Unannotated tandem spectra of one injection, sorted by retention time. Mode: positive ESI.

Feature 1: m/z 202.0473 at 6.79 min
 mass/charge           RA
      88.027           11
     160.922           16
     183.874            8
     202.051          100

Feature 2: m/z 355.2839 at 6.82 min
 mass/charge           RA
     100.060           20
     101.047           20
     175.151           20
     177.082           17
     181.125           12
     222.048           14
     240.054           20
     247.092           17
     253.108           14
     261.110           12
     313.283           37
     314.211           12
     331.304           26
     332.208           23
     332.329           15
     350.327           17
     353.222           15
     355.279          100

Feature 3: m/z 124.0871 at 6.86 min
 mass/charge           RA
      97.091           15
     124.088          100

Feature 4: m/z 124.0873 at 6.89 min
 mass/charge           RA
      95.048            8
     107.063           10
     124.085          100

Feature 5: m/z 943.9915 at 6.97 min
 mass/charge           RA
     204.076           40
     291.179           28
     322.134           29
     337.019           52
     337.099          100
     353.022           38
     527.059           58
     550.007           57
     550.170           34
     566.396           33
     567.114           31
     581.055           26
     603.463           44
     627.172           30
     747.099           30
     755.600           32
     887.696           34
     899.402           23

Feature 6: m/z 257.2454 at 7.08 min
 mass/charge           RA
     110.107           48
     155.103          100
     198.817           67
     199.061           45
     215.200           55
     241.102           56
     248.019           79

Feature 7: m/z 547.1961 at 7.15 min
 mass/charge           RA
     233.076           19
     234.078            5
     337.103          100
     338.108           29

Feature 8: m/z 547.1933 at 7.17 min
 mass/charge           RA
     233.076           16
     234.058            5
     261.104            6
     337.102          100
     338.111           42
     339.115           15

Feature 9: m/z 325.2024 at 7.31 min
 mass/charge           RA
     123.105           89
     125.094           39
     175.030           65
     191.156           79
     193.999           69
     264.227           65
     265.237           83
     267.252          100
     283.259           70

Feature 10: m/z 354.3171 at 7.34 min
 mass/charge           RA
      99.058           19
     103.057           23
     118.057           28
     141.106           27
     222.040           22
     308.846           19
     313.289           28
     315.292           28
     330.044           22
     331.263           62
     331.302          100
     331.980           16
     332.197           15
     332.228           21
     332.322           55
     349.222           17
     349.305           20
     352.198           15

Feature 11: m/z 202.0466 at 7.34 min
 mass/charge           RA
      88.104           91
     117.096           61
     163.089          100
     183.098           77

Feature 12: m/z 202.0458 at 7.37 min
 mass/charge           RA
     201.096           19
     202.047          100
     202.137           24

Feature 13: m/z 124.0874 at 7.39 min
 mass/charge           RA
      82.020          100

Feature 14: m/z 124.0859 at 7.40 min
 mass/charge           RA
     106.069           10
     124.087          100

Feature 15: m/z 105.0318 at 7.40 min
 mass/charge           RA
      95.051           15
     103.048           19
     105.034          100

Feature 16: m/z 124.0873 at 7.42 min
 mass/charge           RA
     107.068            7
     124.087          100

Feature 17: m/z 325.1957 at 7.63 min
 mass/charge           RA
      85.107           52
     111.087          100
     165.125           90
     167.146           78
     251.184           41
     265.252           78
     266.262           46
     267.109           73
     283.259           71
     283.305           70
     291.225           54
     322.986           84
     323.169           71

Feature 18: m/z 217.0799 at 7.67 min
 mass/charge           RA
     192.970           12
     217.078          100

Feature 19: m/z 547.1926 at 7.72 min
 mass/charge           RA
     111.115            5
     217.082            5
     230.986            4
     233.077           32
     234.080            5
     244.136            5
     245.012            5
     337.004            4
     337.107          100
     338.105           16
     339.112            8
     346.119            5
     365.147            5
     391.972            5
     545.389            4

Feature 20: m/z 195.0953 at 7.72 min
 mass/charge           RA
     142.433          100

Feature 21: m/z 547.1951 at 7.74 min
 mass/charge           RA
     233.075           11
     234.080            7
     244.843            4
     329.804            4
     336.756            5
     337.106          100
     338.114           13

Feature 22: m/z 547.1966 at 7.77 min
 mass/charge           RA
     231.051            4
     233.081           14
     307.149            4
     337.100          100
     338.050            5
     338.105           22
     340.107            7

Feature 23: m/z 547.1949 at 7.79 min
 mass/charge           RA
     233.042            4
     233.074           12
     337.039           12
     337.103          100
     338.096           12
     339.088            5
     339.113            7

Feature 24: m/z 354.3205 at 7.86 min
 mass/charge           RA
     106.928           19
     111.086           17
     112.119           22
     117.074           14
     129.074           15
     147.085           22
     155.185           11
     216.179           16
     217.085           17
     255.879           14
     279.188           19
     313.292           31
     314.294           13
     331.300           71
     332.265           15
     332.308           37
     333.308           18
     354.323          100

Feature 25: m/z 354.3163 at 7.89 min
 mass/charge           RA
      98.988           11
     105.035            7
     117.051           15
     181.077            9
     191.152            8
     205.203            9
     254.278           11
     309.184            8
     311.270           12
     313.248            8
     331.270           29
     331.305          100
     332.254            9
     332.302           36
     337.240           11
     349.330            9
     352.342           10
     354.320           57

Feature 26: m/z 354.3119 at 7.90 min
 mass/charge           RA
      97.052           21
     109.100           11
     117.072           12
     121.072           13
     147.079           17
     223.051           16
     230.133           11
     279.231           17
     280.188           12
     313.308            7
     314.312           11
     324.736            5
     331.265            9
     331.303          100
     332.261           19
     332.303           32
     349.317           31
     354.313           92

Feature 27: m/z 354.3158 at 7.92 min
 mass/charge           RA
      99.061           13
     100.064            9
     111.047           10
     117.073            7
     125.089           10
     131.086           13
     147.072            8
     190.782            8
     207.204            6
     222.049            7
     231.125           10
     231.151            7
     262.220            7
     265.251            7
     313.283           17
     331.258           22
     331.298          100
     332.299            8

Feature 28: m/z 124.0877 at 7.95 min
 mass/charge           RA
     123.088            6
     124.005            4
     124.061           12
     124.087          100

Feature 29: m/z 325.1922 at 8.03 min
 mass/charge           RA
     147.091           72
     149.131           87
     191.048           88
     193.165           65
     195.020           67
     199.157           62
     201.827           30
     212.102           52
     251.910          100
     255.060           58
     261.888           87
     266.241           55
     307.163           93
     308.771           30
     323.141           78
     323.183           65

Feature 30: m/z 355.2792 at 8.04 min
 mass/charge           RA
      97.104            9
      99.118           14
     108.023            9
     127.090            9
     151.140            9
     222.058           17
     279.232            7
     286.070           10
     313.291           23
     331.304           58
     332.307           26
     333.131            9
     334.311            7
     335.192           10
     349.312            9
     353.253            9
     353.302           22
     355.278          100

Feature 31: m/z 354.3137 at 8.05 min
 mass/charge           RA
     101.043           20
     211.820            9
     295.285           14
     311.250           33
     313.282            8
     314.302           33
     331.264           19
     331.299           16
     332.270           16
     332.326            5
     332.864            8
     337.313           17
     349.362           15
     352.117           17
     352.199           31
     354.314          100

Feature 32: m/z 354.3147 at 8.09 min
 mass/charge           RA
      99.050           17
     129.052           15
     167.104           12
     202.950           11
     222.054           16
     295.237           10
     313.257           15
     313.291           31
     314.323           12
     331.307           69
     332.268            9
     332.304           18
     333.315           18
     337.269            7
     349.304           14
     352.217           20
     354.315          100

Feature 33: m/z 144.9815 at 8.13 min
 mass/charge           RA
     121.967          100
     122.119            7

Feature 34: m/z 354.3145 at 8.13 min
 mass/charge           RA
      95.021           24
     117.068           37
     127.094           14
     129.037           15
     230.888            8
     233.066           19
     279.182            6
     280.215           14
     311.275           15
     313.225           22
     313.310           13
     319.197           13
     331.109            7
     331.173           22
     331.307          100
     332.309           14
     333.300           15
     337.187           31

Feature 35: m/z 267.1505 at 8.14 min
 mass/charge           RA
     119.082           85
     152.038          100
     157.005           29
     231.213           88
     249.148           68
     251.197           73
     265.143           67

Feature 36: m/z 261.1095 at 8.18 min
 mass/charge           RA
      80.940           69
     229.060           51
     240.054          100
     241.262           62

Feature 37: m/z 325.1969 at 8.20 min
 mass/charge           RA
     143.101           11
     269.139           25
     283.254           11
     285.253           20
     307.230           16
     309.165           12
     315.902            7
     323.190            7
     323.216           14
     325.196          100

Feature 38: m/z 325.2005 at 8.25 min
 mass/charge           RA
      95.086           67
     184.906           23
     189.114           45
     205.122           53
     250.137           74
     281.053           31
     283.267           55
     291.202           41
     307.225           42
     322.289           31
     323.049           14
     323.135          100
     323.198           45

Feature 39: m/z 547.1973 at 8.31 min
 mass/charge           RA
     233.076           22
     337.017            7
     337.105          100
     338.100           33

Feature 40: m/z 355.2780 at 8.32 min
 mass/charge           RA
     165.091           27
     208.214           52
     257.235           15
     313.295           63
     331.298          100
     347.978           99
     353.274           26

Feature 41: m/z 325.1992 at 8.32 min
 mass/charge           RA
     113.097           95
     172.129          100
     195.091           43
     205.114           55
     261.876           70
     273.169           54
     318.715           14
     322.165           26
     323.161           74

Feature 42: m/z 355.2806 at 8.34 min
 mass/charge           RA
     126.092            9
     214.087           11
     233.084           12
     240.033           17
     279.237           12
     293.299           11
     301.205           12
     331.280           12
     349.258           13
     351.841            8
     352.357           12
     353.237            8
     355.278          100

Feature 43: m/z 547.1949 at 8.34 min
 mass/charge           RA
     165.134            4
     233.049            6
     233.077           14
     234.076            4
     251.109            4
     330.949            4
     337.035           11
     337.104          100
     338.082           16
     355.068            5
     365.010            5
     436.035            5
     443.193            5

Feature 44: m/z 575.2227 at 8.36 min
 mass/charge           RA
     199.976           11
     218.083            8
     233.076           12
     261.079           20
     261.104           43
     262.076            8
     264.100            7
     265.040            9
     313.191            8
     337.105           99
     338.106           13
     339.101           17
     349.214            6
     365.130          100
     365.697            6
     366.147           27
     383.094            6
     408.228            6

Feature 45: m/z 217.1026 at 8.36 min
 mass/charge           RA
      90.981          100

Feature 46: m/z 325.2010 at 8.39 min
 mass/charge           RA
     111.109            8
     171.144           14
     191.068           14
     236.127           15
     265.242            7
     323.290           16
     325.202          100

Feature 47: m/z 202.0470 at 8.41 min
 mass/charge           RA
     101.102           13
     114.024           12
     121.088           17
     159.160           11
     202.049          100

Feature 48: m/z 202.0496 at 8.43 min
 mass/charge           RA
     142.919          100

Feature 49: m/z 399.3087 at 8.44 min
 mass/charge           RA
     135.117           52
     205.081           98
     217.086           74
     235.996           65
     261.112          100
     324.040           91
     337.044           48
     337.110           76
     338.346           78
     341.308           35
     397.286           41

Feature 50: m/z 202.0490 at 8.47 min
 mass/charge           RA
     133.975           76
     137.953           83
     185.116          100
     200.061           22

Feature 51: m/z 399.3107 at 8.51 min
 mass/charge           RA
     179.097            9
     217.077           15
     219.209           11
     259.131           13
     337.103           26
     382.954           12
     397.352           17
     399.315          100

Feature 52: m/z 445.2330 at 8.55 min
 mass/charge           RA
     132.993           20
     159.012           21
     177.027           35
     227.137           31
     233.072           56
     234.073           29
     258.995           23
     267.158           26
     287.081           17
     304.184           17
     315.084           32
     343.155           15
     389.143           37
     397.354           18
     406.884           16
     426.166           18
     443.340           14
     445.237          100

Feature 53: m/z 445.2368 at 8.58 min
 mass/charge           RA
     101.069          100
     132.101           41
     212.158           51
     222.149           64
     234.055           65
     259.035           96
     277.979           37
     289.114           48
     302.819           93
     333.075           60
     392.049           29
     397.039           25
     398.331           32
     443.253           57
     443.306           52

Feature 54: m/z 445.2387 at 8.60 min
 mass/charge           RA
     129.076           43
     132.096           47
     176.061           35
     177.038           55
     177.133           46
     179.065           75
     217.080           59
     234.079           42
     241.021           66
     275.069           48
     316.024           38
     333.115           51
     371.036           39
     389.172           37
     403.957           48
     443.184           40
     443.299           55
     443.335          100

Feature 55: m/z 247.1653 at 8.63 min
 mass/charge           RA
     123.929            4
     124.089           56
     125.104            5
     166.101           10
     247.163          100

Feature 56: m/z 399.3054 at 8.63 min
 mass/charge           RA
     161.956            5
     328.792            3
     337.108           12
     338.355            3
     340.117            3
     341.348           11
     383.335            7
     397.276           10
     399.302          100

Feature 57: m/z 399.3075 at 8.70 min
 mass/charge           RA
     184.894           15
     271.987            4
     337.094           15
     338.098           13
     339.112           10
     357.168           12
     397.203           13
     397.409            9
     399.306          100

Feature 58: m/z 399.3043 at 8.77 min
 mass/charge           RA
     163.059           15
     273.204           17
     337.090            9
     371.059           16
     381.176            9
     397.105           15
     397.189           14
     397.242           14
     399.305          100

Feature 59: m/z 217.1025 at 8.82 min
 mass/charge           RA
     216.137            5
     217.059           13
     217.104          100
     217.132           18

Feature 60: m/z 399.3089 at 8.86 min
 mass/charge           RA
     150.022          100
     163.082           91
     214.135           73
     291.246           73
     337.102           60
     380.254           56
     381.227           65
     397.164          100
     397.382           64

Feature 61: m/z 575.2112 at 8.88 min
 mass/charge           RA
     233.068           17
     234.077           10
     260.157            7
     261.106           32
     262.117           13
     263.082           18
     279.988           12
     313.156           14
     315.021            5
     332.718            8
     337.067           13
     337.108          100
     338.108           33
     365.021           11
     365.133           57
     366.138           40
     390.240            8
     572.485           10

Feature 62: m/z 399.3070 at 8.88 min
 mass/charge           RA
     252.104            3
     261.098            7
     337.077           15
     338.090            8
     397.368            9
     397.397           11
     399.306          100

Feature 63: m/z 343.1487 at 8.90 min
 mass/charge           RA
     105.034           23
     106.039            7
     163.074          100
     163.948            5
     279.226            7
     309.140            9
     341.068           11
     341.245            5
     341.270            7
     341.355            6

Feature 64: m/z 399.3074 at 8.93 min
 mass/charge           RA
     149.128            9
     177.165            9
     187.095           11
     199.078            7
     327.222           20
     337.033            7
     337.086            8
     337.116            6
     357.243            8
     378.087            9
     397.237            8
     397.306            6
     397.369           11
     399.310          100

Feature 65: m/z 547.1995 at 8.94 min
 mass/charge           RA
      91.039            5
     162.864           10
     211.094           11
     233.072           36
     267.126           12
     307.138           13
     337.000            6
     337.106          100
     337.985           11
     338.102           39
     351.232            7
     378.924            8
     382.979           11
     415.246           13
     510.373            9

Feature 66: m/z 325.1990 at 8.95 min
 mass/charge           RA
     111.081           15
     194.002            9
     252.210           11
     288.160           12
     306.166           12
     309.198           12
     309.225            7
     323.134            6
     325.196          100

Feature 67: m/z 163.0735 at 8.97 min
 mass/charge           RA
     105.032          100
     122.093           37

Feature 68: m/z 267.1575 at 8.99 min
 mass/charge           RA
     109.095           97
     141.096           66
     175.062           58
     215.815           31
     250.160           95
     250.184           76
     265.138          100

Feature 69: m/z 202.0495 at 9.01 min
 mass/charge           RA
     156.131           11
     177.968           10
     202.049          100

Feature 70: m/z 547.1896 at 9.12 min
 mass/charge           RA
     174.977           13
     207.116           14
     233.053           15
     265.114           14
     295.115           11
     296.242            9
     337.035            6
     337.071           28
     337.111          100
     337.162            5
     338.109           33
     366.039           17
     387.089            9
     404.229           12

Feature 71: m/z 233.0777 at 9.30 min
 mass/charge           RA
     232.111           10
     232.134            7
     233.025            8
     233.080          100

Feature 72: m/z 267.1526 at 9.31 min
 mass/charge           RA
     145.085          100
     173.102           88
     207.126           69
     249.174           59
     265.132           71

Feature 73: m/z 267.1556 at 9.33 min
 mass/charge           RA
     195.046            5
     231.123            3
     267.155          100

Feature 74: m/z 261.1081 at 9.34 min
 mass/charge           RA
     219.094          100
     234.141           94

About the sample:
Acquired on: maXis
Run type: blank
Method: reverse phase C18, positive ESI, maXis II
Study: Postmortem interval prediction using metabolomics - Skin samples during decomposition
